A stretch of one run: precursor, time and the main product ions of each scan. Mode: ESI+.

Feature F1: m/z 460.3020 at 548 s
(460.301, 100)|(457.796, 5)|
(457.353, 7)|(339.328, 6)|
(333.188, 6)|(144.078, 8)

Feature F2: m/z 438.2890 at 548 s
(438.285, 100)|(436.771, 9)|
(436.284, 7)|(435.781, 9)|
(435.272, 7)|(311.294, 7)|
(277.096, 7)|(233.071, 6)|
(145.017, 9)|(133.089, 9)

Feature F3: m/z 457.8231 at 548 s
(437.236, 46)|(339.330, 99)|
(337.304, 56)|(325.308, 60)|
(177.114, 56)|(144.076, 100)

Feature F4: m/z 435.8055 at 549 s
(413.261, 100)|(277.093, 94)|
(218.095, 66)|(207.052, 84)|
(133.086, 87)

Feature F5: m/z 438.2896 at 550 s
(438.286, 100)|(435.276, 25)|
(311.290, 18)

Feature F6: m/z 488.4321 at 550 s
(488.429, 13)|(313.303, 3)|
(312.297, 21)|(311.293, 100)

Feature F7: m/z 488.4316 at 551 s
(488.430, 14)|(312.294, 22)|
(311.292, 100)

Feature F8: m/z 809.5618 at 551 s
(809.554, 100)

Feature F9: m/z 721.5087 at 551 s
(721.505, 100)

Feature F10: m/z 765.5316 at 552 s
(765.527, 100)|(285.269, 2)|
(284.275, 2)|(283.258, 3)

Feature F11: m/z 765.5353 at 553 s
(765.530, 100)

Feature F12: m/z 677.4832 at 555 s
(677.479, 100)

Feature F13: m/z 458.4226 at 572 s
(458.417, 12)|(341.332, 4)|
(340.328, 26)|(339.326, 100)

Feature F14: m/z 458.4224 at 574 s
(458.418, 12)|(341.330, 5)|
(340.327, 27)|(339.324, 100)

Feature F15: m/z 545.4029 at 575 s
(545.400, 100)

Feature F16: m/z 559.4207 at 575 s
(559.419, 100)

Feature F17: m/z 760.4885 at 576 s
(760.485, 100)|(758.031, 5)|
(421.245, 5)|(311.293, 6)|
(188.100, 7)|(177.106, 6)|
(144.076, 11)|(133.086, 6)

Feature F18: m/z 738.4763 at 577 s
(738.474, 100)|(736.528, 9)|
(735.522, 20)|(421.241, 3)|
(377.215, 5)|(333.185, 4)|
(188.104, 2)|(177.113, 6)|
(144.077, 7)|(133.084, 4)

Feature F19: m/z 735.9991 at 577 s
(734.450, 40)|(734.105, 34)|
(485.342, 31)|(427.302, 30)|
(421.236, 33)|(377.215, 43)|
(333.176, 30)|(210.117, 28)|
(188.102, 38)|(177.109, 56)|
(175.093, 36)|(166.089, 29)|
(144.069, 30)|(133.084, 100)

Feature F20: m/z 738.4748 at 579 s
(738.472, 100)|(736.522, 40)|
(735.522, 46)|(333.194, 5)|
(177.114, 5)|(166.093, 7)|
(144.073, 9)|(133.082, 7)

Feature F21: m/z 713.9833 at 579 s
(421.230, 34)|(377.217, 48)|
(334.200, 25)|(311.294, 30)|
(232.130, 42)|(221.137, 22)|
(210.114, 38)|(188.105, 38)|
(177.112, 68)|(166.090, 81)|
(144.076, 100)|(133.085, 81)|
(117.092, 22)

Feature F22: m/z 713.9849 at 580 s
(485.345, 41)|(311.292, 49)|
(232.124, 54)|(177.111, 90)|
(166.089, 85)|(144.076, 100)|
(133.084, 57)

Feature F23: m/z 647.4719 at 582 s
(647.469, 100)|(647.338, 1)

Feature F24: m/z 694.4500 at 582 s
(694.445, 100)|(692.499, 43)|
(691.493, 68)|(377.211, 3)|
(333.187, 3)|(311.296, 3)|
(166.091, 3)|(144.074, 5)|
(133.090, 3)

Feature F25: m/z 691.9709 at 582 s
(690.072, 51)|(377.216, 54)|
(311.297, 51)|(221.140, 44)|
(210.115, 74)|(188.099, 61)|
(177.111, 94)|(166.090, 53)|
(144.076, 100)|(133.085, 82)

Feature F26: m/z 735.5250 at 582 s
(735.520, 100)

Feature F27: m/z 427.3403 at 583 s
(427.337, 100)|(324.327, 3)|
(311.293, 16)

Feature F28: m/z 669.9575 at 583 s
(668.421, 19)|(421.239, 22)|
(377.215, 43)|(334.192, 18)|
(311.293, 30)|(232.133, 22)|
(177.111, 82)|(166.088, 36)|
(144.075, 66)|(134.082, 22)|
(133.085, 100)

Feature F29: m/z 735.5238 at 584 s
(735.520, 100)|(731.938, 4)

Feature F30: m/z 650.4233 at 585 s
(650.423, 75)|(648.476, 64)|
(647.472, 100)|(311.290, 2)|
(177.109, 3)|(166.088, 3)

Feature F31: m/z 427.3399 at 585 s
(427.340, 100)|(369.337, 7)|
(339.332, 3)|(324.326, 3)|
(311.295, 19)

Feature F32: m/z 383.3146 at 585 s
(383.314, 100)|(368.389, 26)|
(350.381, 8)|(338.376, 15)|
(109.098, 4)

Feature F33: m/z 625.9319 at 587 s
(485.354, 19)|(422.248, 19)|
(377.216, 17)|(333.186, 22)|
(311.300, 20)|(289.168, 26)|
(284.267, 30)|(283.266, 100)|
(221.137, 23)|(188.103, 22)|
(177.113, 55)|(166.089, 38)|
(144.077, 39)|(133.086, 77)

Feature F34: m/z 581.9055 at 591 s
(421.248, 30)|(311.294, 29)|
(284.269, 26)|(283.263, 100)|
(221.136, 30)|(199.132, 44)|
(188.101, 52)|(177.111, 41)|
(166.087, 32)|(144.075, 67)|
(133.086, 48)

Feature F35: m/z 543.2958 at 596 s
(543.292, 100)|(540.856, 2)|
(463.335, 2)|(423.344, 6)|
(142.937, 6)

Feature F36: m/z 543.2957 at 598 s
(543.293, 100)|(541.372, 6)|
(540.860, 4)|(177.112, 4)|
(142.939, 9)

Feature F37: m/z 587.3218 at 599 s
(587.317, 100)|(507.361, 3)|
(467.373, 6)

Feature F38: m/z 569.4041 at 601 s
(569.402, 100)

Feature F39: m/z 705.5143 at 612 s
(705.511, 100)

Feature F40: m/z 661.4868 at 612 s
(661.485, 100)|(659.430, 2)

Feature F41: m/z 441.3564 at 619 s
(441.355, 100)|(380.388, 4)

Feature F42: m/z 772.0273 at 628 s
(188.102, 100)|(177.110, 100)|
(166.089, 73)

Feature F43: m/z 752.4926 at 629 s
(752.489, 100)|(377.210, 1)|
(333.190, 2)|(289.162, 2)|
(253.289, 1)|(210.115, 3)|
(188.104, 3)|(177.113, 1)|
(166.093, 1)|(144.077, 5)|
(133.086, 3)

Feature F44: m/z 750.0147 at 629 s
(471.328, 36)|(421.242, 51)|
(377.214, 59)|(333.191, 43)|
(221.138, 74)|(188.099, 35)|
(177.112, 92)|(166.088, 100)|
(144.077, 50)|(133.085, 95)

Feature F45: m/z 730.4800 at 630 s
(730.476, 100)|(728.492, 2)|
(657.362, 1)|(507.275, 1)|
(421.236, 2)|(419.231, 1)|
(377.209, 2)|(232.128, 1)|
(210.114, 1)|(188.102, 2)|
(177.111, 2)|(166.088, 2)|
(144.076, 5)|(133.085, 4)

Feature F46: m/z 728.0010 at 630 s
(728.000, 22)|(485.346, 24)|
(471.336, 23)|(377.206, 41)|
(333.181, 34)|(289.160, 25)|
(254.140, 22)|(221.135, 37)|
(188.102, 39)|(178.113, 23)|
(177.111, 96)|(166.088, 100)|
(144.074, 55)|(133.085, 57)

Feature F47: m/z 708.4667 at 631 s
(708.462, 100)|(471.323, 1)|
(421.238, 1)|(419.220, 1)|
(378.222, 1)|(377.209, 2)|
(333.184, 2)|(232.127, 2)|
(221.137, 1)|(188.100, 3)|
(178.116, 1)|(177.113, 3)|
(166.087, 3)|(144.075, 2)

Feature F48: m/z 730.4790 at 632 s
(730.475, 100)|(728.479, 3)|
(727.992, 4)|(421.243, 3)|
(333.185, 4)|(177.111, 6)|
(166.089, 3)|(144.076, 5)|
(133.085, 5)

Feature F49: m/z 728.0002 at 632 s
(421.234, 57)|(419.222, 44)|
(377.212, 61)|(336.255, 33)|
(333.185, 48)|(289.162, 43)|
(221.136, 58)|(188.102, 47)|
(177.110, 46)|(166.088, 37)|
(144.076, 68)|(133.084, 100)

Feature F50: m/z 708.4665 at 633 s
(708.464, 100)|(513.383, 1)|
(499.339, 1)|(421.248, 1)|
(377.213, 2)|(333.196, 2)|
(232.127, 2)|(210.116, 2)|
(188.102, 2)|(177.112, 2)|
(166.087, 4)|(144.077, 3)|
(133.085, 3)|(97.103, 1)

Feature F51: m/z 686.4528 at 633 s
(686.450, 100)|(684.358, 1)|
(657.364, 2)|(421.242, 2)|
(419.227, 2)|(377.212, 2)|
(333.185, 1)|(221.141, 1)|
(210.111, 2)|(188.100, 4)|
(177.110, 3)|(166.089, 3)|
(144.077, 7)|(133.086, 3)

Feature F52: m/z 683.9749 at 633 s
(657.367, 15)|(421.237, 22)|
(378.226, 14)|(377.214, 36)|
(333.189, 23)|(232.127, 18)|
(222.139, 14)|(221.139, 28)|
(210.118, 19)|(188.101, 47)|
(177.112, 72)|(166.089, 34)|
(144.075, 31)|(133.085, 100)

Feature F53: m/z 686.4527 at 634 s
(686.455, 100)|(684.463, 1)|
(613.345, 1)|(485.350, 1)|
(377.214, 3)|(331.178, 1)|
(232.132, 2)|(222.146, 1)|
(221.139, 2)|(177.113, 4)|
(166.089, 4)|(144.076, 6)|
(134.091, 1)|(133.085, 3)

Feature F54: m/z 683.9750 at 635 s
(657.378, 27)|(421.242, 39)|
(377.215, 54)|(333.188, 26)|
(331.172, 25)|(232.128, 29)|
(221.139, 31)|(210.113, 25)|
(188.104, 65)|(178.114, 31)|
(177.113, 66)|(166.090, 52)|
(144.076, 82)|(133.086, 100)

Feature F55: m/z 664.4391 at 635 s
(664.439, 100)|(657.369, 2)|
(513.396, 1)|(481.252, 1)|
(471.330, 1)|(377.214, 4)|
(333.189, 2)|(254.141, 1)|
(210.115, 1)|(188.103, 2)|
(177.112, 3)|(166.090, 3)|
(144.076, 3)|(133.086, 3)

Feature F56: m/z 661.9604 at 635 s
(657.372, 23)|(529.390, 19)|
(515.351, 19)|(421.243, 47)|
(377.218, 32)|(232.130, 20)|
(221.139, 60)|(210.115, 26)|
(188.102, 27)|(177.112, 99)|
(166.089, 57)|(144.076, 70)|
(133.086, 100)|(117.090, 19)

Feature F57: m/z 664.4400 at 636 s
(664.439, 100)|(657.363, 1)|
(421.237, 2)|(419.233, 1)|
(377.218, 2)|(334.186, 1)|
(333.189, 2)|(221.137, 1)|
(210.114, 1)|(188.101, 2)|
(177.110, 3)|(166.090, 3)|
(144.077, 6)|(133.084, 3)

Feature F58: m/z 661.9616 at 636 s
(659.468, 78)|(529.380, 22)|
(441.323, 25)|(421.240, 34)|
(377.214, 57)|(333.188, 35)|
(221.139, 29)|(210.116, 40)|
(188.104, 47)|(177.111, 84)|
(166.090, 74)|(144.075, 88)|
(134.089, 22)|(133.085, 100)

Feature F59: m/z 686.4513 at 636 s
(686.450, 100)|(642.415, 4)|
(188.106, 5)|(166.088, 4)|
(144.075, 6)|(133.088, 7)

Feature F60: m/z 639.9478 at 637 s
(543.387, 17)|(421.244, 29)|
(377.216, 30)|(333.189, 31)|
(232.128, 34)|(221.136, 30)|
(188.101, 26)|(177.111, 100)|
(166.090, 41)|(146.097, 15)|
(144.077, 83)|(134.087, 22)|
(133.086, 74)|(117.089, 16)

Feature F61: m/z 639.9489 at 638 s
(471.331, 16)|(422.250, 16)|
(421.235, 22)|(378.213, 17)|
(377.215, 58)|(375.210, 15)|
(333.185, 31)|(289.163, 29)|
(221.137, 27)|(188.103, 53)|
(177.112, 73)|(166.089, 87)|
(144.075, 100)|(133.085, 92)

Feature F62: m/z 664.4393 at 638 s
(664.437, 100)|(661.484, 3)|
(657.359, 3)|(377.217, 4)|
(232.126, 2)|(188.103, 3)|
(177.112, 5)|(144.075, 3)|
(133.085, 5)

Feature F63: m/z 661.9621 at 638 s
(659.470, 100)|(657.366, 19)|
(377.206, 16)|(333.184, 12)|
(232.127, 14)|(221.135, 15)|
(177.113, 21)|(166.088, 33)|
(144.075, 39)|(133.085, 42)

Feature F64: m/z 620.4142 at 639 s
(620.409, 100)|(617.447, 1)|
(613.340, 2)|(513.378, 1)|
(441.322, 1)|(421.242, 2)|
(377.211, 1)|(333.188, 1)|
(221.141, 1)|(188.101, 2)|
(177.111, 4)|(166.088, 3)|
(144.077, 2)|(133.085, 3)

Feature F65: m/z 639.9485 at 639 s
(465.262, 22)|(463.253, 23)|
(421.240, 33)|(419.214, 24)|
(377.213, 34)|(333.189, 41)|
(331.171, 23)|(221.135, 35)|
(178.113, 22)|(177.111, 77)|
(166.087, 40)|(155.095, 31)|
(144.075, 22)|(133.083, 100)

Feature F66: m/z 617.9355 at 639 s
(615.441, 100)|(421.243, 10)|
(419.220, 9)|(377.211, 17)|
(341.335, 8)|(333.186, 13)|
(222.138, 8)|(210.114, 12)|
(188.102, 12)|(177.111, 31)|
(166.089, 29)|(144.077, 34)|
(134.086, 7)|(133.084, 45)

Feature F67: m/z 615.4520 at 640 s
(613.343, 19)|(543.387, 15)|
(455.337, 14)|(421.239, 25)|
(377.214, 20)|(333.184, 24)|
(221.137, 32)|(210.115, 16)|
(188.102, 35)|(177.112, 100)|
(166.089, 35)|(144.076, 61)|
(133.085, 54)|(117.091, 16)

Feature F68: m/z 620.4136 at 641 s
(620.410, 100)|(617.445, 2)|
(614.334, 1)|(613.344, 2)|
(421.241, 1)|(419.227, 1)|
(377.217, 3)|(333.187, 1)|
(221.135, 2)|(188.100, 2)|
(177.112, 4)|(166.089, 4)|
(144.076, 5)|(133.085, 4)

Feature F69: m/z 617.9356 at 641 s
(615.445, 79)|(613.333, 30)|
(569.317, 27)|(421.240, 50)|
(377.213, 42)|(333.188, 50)|
(289.161, 34)|(221.140, 26)|
(188.101, 34)|(178.113, 33)|
(177.111, 92)|(166.089, 80)|
(144.076, 100)|(133.085, 86)

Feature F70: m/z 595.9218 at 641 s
(569.311, 24)|(457.316, 25)|
(422.245, 20)|(421.239, 36)|
(413.280, 25)|(377.212, 65)|
(333.186, 23)|(289.159, 21)|
(188.103, 33)|(177.111, 100)|
(166.088, 65)|(146.091, 20)|
(144.077, 70)|(133.085, 94)

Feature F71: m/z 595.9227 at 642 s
(569.314, 24)|(465.263, 18)|
(421.240, 21)|(419.219, 16)|
(377.216, 36)|(333.189, 38)|
(221.138, 21)|(210.114, 24)|
(188.102, 23)|(177.110, 61)|
(166.088, 37)|(144.077, 68)|
(133.087, 100)|(117.088, 17)

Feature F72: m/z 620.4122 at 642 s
(620.412, 100)|(177.111, 5)|
(166.091, 8)|(144.076, 8)|
(133.086, 7)

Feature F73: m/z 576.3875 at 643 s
(576.385, 100)|(569.306, 3)|
(455.343, 1)|(421.238, 2)|
(419.227, 2)|(377.218, 2)|
(333.191, 1)|(210.114, 2)|
(188.103, 1)|(177.112, 5)|
(166.087, 4)|(144.076, 5)|
(133.085, 5)

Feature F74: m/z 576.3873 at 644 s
(576.383, 100)|(569.307, 1)|
(525.289, 1)|(482.265, 1)|
(479.238, 1)|(419.223, 1)|
(377.212, 2)|(333.187, 1)|
(265.159, 1)|(188.101, 1)|
(177.112, 3)|(166.090, 2)|
(144.076, 4)|(133.083, 5)

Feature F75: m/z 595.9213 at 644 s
(471.329, 49)|(421.248, 39)|
(377.219, 33)|(333.191, 50)|
(221.135, 34)|(210.113, 33)|
(188.104, 36)|(177.108, 100)|
(166.089, 68)|(144.075, 100)|
(133.084, 46)

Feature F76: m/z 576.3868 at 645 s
(576.384, 100)|(188.098, 5)|
(177.110, 5)|(144.075, 6)|
(133.088, 5)

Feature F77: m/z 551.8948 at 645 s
(525.275, 31)|(499.369, 23)|
(481.242, 29)|(377.209, 31)|
(375.199, 38)|(333.188, 27)|
(221.135, 31)|(188.101, 24)|
(177.109, 100)|(166.088, 65)|
(144.077, 62)|(133.083, 93)

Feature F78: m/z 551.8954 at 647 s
(525.283, 55)|(421.247, 49)|
(377.215, 52)|(333.184, 41)|
(265.159, 27)|(221.135, 25)|
(217.104, 38)|(177.111, 68)|
(175.094, 25)|(144.077, 58)|
(133.085, 100)

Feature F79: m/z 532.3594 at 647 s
(532.359, 100)|(530.405, 4)|
(525.293, 6)|(463.257, 3)|
(377.216, 3)|(221.135, 4)|
(188.103, 4)|(177.113, 5)|
(144.077, 6)|(133.084, 8)

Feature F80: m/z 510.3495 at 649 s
(510.347, 100)|(479.234, 3)|
(421.235, 3)|(391.194, 3)|
(377.220, 4)|(177.109, 5)|
(166.087, 3)|(144.076, 10)|
(133.085, 7)

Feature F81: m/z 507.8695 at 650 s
(499.362, 39)|(481.261, 68)|
(421.243, 53)|(419.226, 43)|
(333.191, 56)|(221.141, 51)|
(177.109, 100)|(166.087, 87)|
(144.077, 73)|(133.085, 85)

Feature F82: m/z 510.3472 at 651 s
(510.344, 100)|(377.221, 6)|
(144.076, 5)

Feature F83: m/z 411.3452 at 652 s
(411.343, 100)|(396.423, 11)|
(394.395, 6)|(378.417, 6)|
(366.409, 6)

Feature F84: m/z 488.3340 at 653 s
(488.334, 100)|(481.260, 10)|
(367.359, 7)|(144.077, 8)

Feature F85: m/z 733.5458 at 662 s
(733.542, 100)

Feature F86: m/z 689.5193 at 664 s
(689.518, 100)|(687.497, 4)

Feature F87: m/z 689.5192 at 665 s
(689.515, 100)|(687.495, 1)

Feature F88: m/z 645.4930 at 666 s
(645.489, 100)

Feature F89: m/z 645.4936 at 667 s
(645.491, 100)

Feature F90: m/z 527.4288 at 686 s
(527.430, 100)|(525.415, 17)|
(237.221, 4)|(219.212, 5)

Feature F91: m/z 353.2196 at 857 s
(254.146, 5)|(231.142, 14)|
(230.141, 100)|(189.113, 6)|
(148.088, 61)|(124.086, 14)

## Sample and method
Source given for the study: Homo sapiens
Acquired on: maXis
Material: child mattress dust
Health: no asthma
Title: Mattress Dust
